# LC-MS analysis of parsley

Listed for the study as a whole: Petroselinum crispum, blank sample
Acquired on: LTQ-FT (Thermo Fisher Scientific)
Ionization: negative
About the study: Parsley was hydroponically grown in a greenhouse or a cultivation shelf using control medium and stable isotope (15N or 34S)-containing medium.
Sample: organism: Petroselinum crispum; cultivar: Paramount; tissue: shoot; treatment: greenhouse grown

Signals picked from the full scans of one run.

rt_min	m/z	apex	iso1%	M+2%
68.15	1299.2829	2.9e4	-	-
68.15	635.1610	2.3e4	34	-
68.41	867.4296	1.4e4	-	-
68.50	1060.5241	2.8e4	60	27
68.63	285.1262	1.6e4	13	-
68.77	1349.0312	2.0e4	-	-
68.77	1333.7074	1.2e4	-	-
68.77	1333.3705	1.1e4	-	-
68.85	1334.0239	1.2e4	-	-
68.98	581.2399	1.5e4	30	-
69.05	924.4519	1.2e4	56	-
69.27	695.3489	5.5e4	31	-
69.27	899.4001	2.4e4	55	-
69.27	649.3440	1.8e4	-	-
69.44	952.4823	8.0e4	54	14
69.44	1030.5150	2.8e4	56	24
69.44	1060.5238	2.7e4	60	22
69.44	651.4102	1.6e4	33	-
69.52	322.2026	9.9e3	-	-
69.52	229.0872	9.5e3	-	-
69.58	1092.5458	1.1e4	-	-
69.58	881.4454	9.5e3	-	-
69.58	309.0439	9.4e3	-	-
69.65	687.3594	1.2e4	31	-
69.81	641.3538	9.5e3	36	-
70.02	650.1442	4.5e4	-	-
70.08	632.3003	5.7e4	39	-
70.08	613.3219	4.9e4	35	9
70.24	659.3270	1.2e4	35	-
70.24	280.9832	9.6e3	-	-
70.34	1030.5128	2.4e4	60	26
70.43	548.2434	1.2e5	30	-
70.43	306.0766	3.1e4	13	-
70.43	923.3115	1.7e4	57	-
70.67	952.4824	5.9e4	55	22
70.75	646.3159	1.3e5	37	12
70.84	445.2356	1.1e4	-	-
70.93	988.5038	1.3e4	-	-
71.02	289.1082	7.6e4	18	3
71.02	217.1236	1.0e4	-	-
71.24	885.4308	1.1e4	-	-
71.31	1092.5469	1.2e4	69	-
71.49	581.2396	2.3e4	31	-
71.68	923.3109	7.9e4	55	20
71.76	1042.5139	1.6e4	63	24
71.83	347.1866	1.4e4	22	-
71.90	909.3317	1.2e4	54	-
71.98	423.2515	3.4e4	-	-
72.07	325.1844	1.6e4	-	-
72.16	397.1352	5.2e4	17	-
72.16	711.3351	3.5e4	40	41
72.16	1397.7245	2.4e4	-	-
72.16	738.3546	2.1e4	42	-
72.16	415.1454	1.6e4	18	-
72.16	805.3243	1.5e4	-	-
72.16	277.2174	1.5e4	-	-
72.16	775.2796	1.3e4	-	-
72.21	789.3481	1.9e4	31	-
72.61	689.4067	9.6e3	47	-
72.72	799.4835	1.9e4	46	-
72.72	842.4369	1.1e4	48	26
72.80	954.4970	2.1e4	50	-
73.07	1014.5195	1.8e4	56	20
73.38	649.1391	6.8e4	32	-
73.38	507.2956	6.0e4	34	-
73.38	249.1862	5.6e4	19	-
73.38	521.2521	2.7e4	24	-
73.38	1018.5691	2.3e4	-	-
73.38	253.0931	1.4e4	-	-
73.38	548.2717	1.3e4	-	-
73.38	580.9633	1.3e4	-	-
73.45	1082.5428	1.2e4	-	-
73.52	675.3596	7.6e4	43	-
73.58	650.0594	1.8e4	-	-
73.66	1060.2124	3.8e4	66	-
73.66	297.0768	3.2e4	16	-
73.66	309.1709	1.3e4	-	-
73.72	503.1490	1.4e5	41	7
73.72	854.1381	2.0e4	58	-
73.72	755.2271	1.3e4	-	-
73.72	251.0469	9.4e3	-	-
73.78	474.2615	4.0e4	28	-
73.78	287.0483	1.2e4	-	-
73.92	1014.5151	1.4e4	49	-
74.09	507.2965	1.1e4	-	-
74.09	981.4579	9.6e3	-	-
74.16	649.1391	1.2e5	31	7
74.16	605.1502	1.2e5	31	-
74.16	954.4986	1.0e4	-	-
74.23	625.3139	3.0e4	-	-
74.23	641.2781	1.3e4	-	-
74.30	220.1470	1.4e5	-	-
74.30	609.3399	4.1e4	38	-
74.30	640.2693	1.2e4	-	-
74.30	475.2546	9.7e3	-	-
74.42	779.4563	4.4e4	49	-
74.48	531.2804	9.6e4	27	6
74.48	485.2749	2.5e4	27	-
74.48	249.1863	9.8e3	-	-
74.55	1023.5300	9.9e3	-	-
74.82	1082.5428	2.0e4	58	25
74.82	719.3853	1.2e4	38	-
74.97	474.2622	1.4e5	27	4
75.04	697.2286	2.1e4	41	-
75.16	757.2495	1.4e4	49	-
75.24	905.2999	2.2e4	60	20
75.24	711.2433	1.8e4	37	-
75.34	649.1400	8.1e4	-	-
75.42	562.3147	8.0e4	32	6
75.50	964.4451	3.1e4	54	-
75.60	1022.4567	2.3e4	51	-
75.68	309.1707	1.6e4	-	-
75.68	784.4474	1.1e4	49	-
75.86	490.1297	1.1e4	-	-
75.95	687.3584	2.9e4	38	9
75.95	749.2201	1.2e4	-	-
76.04	492.1265	1.0e4	-	-
76.19	833.4429	1.0e5	47	14
76.19	641.3539	9.4e4	35	-
76.27	447.2404	2.5e4	30	-
76.45	677.3754	1.2e5	36	-
76.45	397.1351	1.3e4	-	-
76.45	713.3518	1.1e4	-	-
76.62	450.2622	9.5e3	-	-
76.72	502.2938	3.1e4	24	-
76.80	713.2595	1.0e5	43	10
76.80	679.1507	1.1e4	-	-
76.80	635.1609	1.1e4	31	-
77.13	727.2381	2.4e4	48	-
77.42	505.2803	1.1e5	30	6
77.58	1468.1359	1.3e5	-	-
77.76	279.1604	4.1e4	19	-
77.94	723.3791	6.6e4	38	-
77.94	677.3744	2.8e4	41	-
78.02	533.2963	1.2e5	27	5
78.02	487.2906	2.9e4	28	-
78.02	251.2019	1.1e4	-	-
78.37	279.2331	7.7e4	19	-
78.61	438.2623	2.0e4	21	-
78.61	538.3148	1.6e4	25	-
78.69	649.1400	1.4e5	31	9
78.69	625.2081	1.9e4	42	-
78.78	759.4185	9.6e3	42	-
78.86	357.2072	2.2e4	26	-
79.15	433.2594	3.7e4	27	-
79.24	533.2958	1.5e4	33	-
79.40	330.9798	1.7e4	8	-
79.49	689.3508	2.9e4	35	39
79.49	716.3692	1.6e4	32	-
79.49	415.1457	1.4e4	-	-
79.49	767.3655	1.3e4	-	-
79.49	783.3406	1.0e4	-	-
79.56	397.1352	4.6e4	16	-
79.56	1353.7583	2.6e4	75	-
79.56	255.2332	1.3e4	-	-
79.63	1130.6580	9.0e4	63	23
79.69	953.5620	6.0e4	47	16
79.69	279.2332	5.5e4	20	-
79.69	544.2656	9.7e3	38	-
80.03	605.1508	1.1e5	30	8
80.03	649.1404	8.4e4	32	10
80.11	853.4207	6.9e4	49	17
80.11	483.2730	4.4e4	24	-
80.38	725.2242	9.4e3	44	-
80.58	504.3093	7.6e4	25	-
80.58	1083.6607	2.6e4	59	-
80.58	279.2330	1.3e4	22	-
80.58	554.3017	1.1e4	32	26
80.58	632.3170	1.0e4	-	-
80.77	650.1432	1.7e4	-	-
81.06	526.3149	2.7e4	32	-
81.16	513.3068	1.1e5	28	5
81.16	277.2176	5.1e4	18	-
81.16	549.2840	2.0e4	25	28
81.16	253.0931	1.0e4	-	-
81.42	653.3748	8.9e4	34	8
81.42	397.1350	9.8e3	-	-
81.60	824.5440	3.7e4	50	15
81.88	452.2782	2.8e4	-	-
81.97	632.3180	1.6e4	32	-
81.97	581.3204	1.6e4	27	-
81.97	746.4095	1.6e4	-	-
81.97	725.3990	1.5e4	36	-
81.97	554.3028	1.4e4	34	37
81.97	648.2922	1.2e4	-	-
81.97	725.2248	9.3e3	-	-
82.04	1083.6610	8.2e4	55	19
82.04	279.2332	1.1e4	-	-
82.13	885.4471	1.7e4	49	-
82.13	853.4197	1.4e4	-	-
82.29	277.2174	9.9e3	-	-
82.39	709.2284	1.2e5	45	11
82.39	649.1398	1.1e5	32	11
82.39	559.3119	6.6e4	29	-
82.39	513.3060	2.2e4	31	-
82.39	515.1710	1.9e4	-	-
82.39	407.2650	1.2e4	27	-
82.49	339.1999	3.2e4	22	-
82.49	311.1687	1.3e4	-	-
82.49	239.0561	1.1e4	-	-
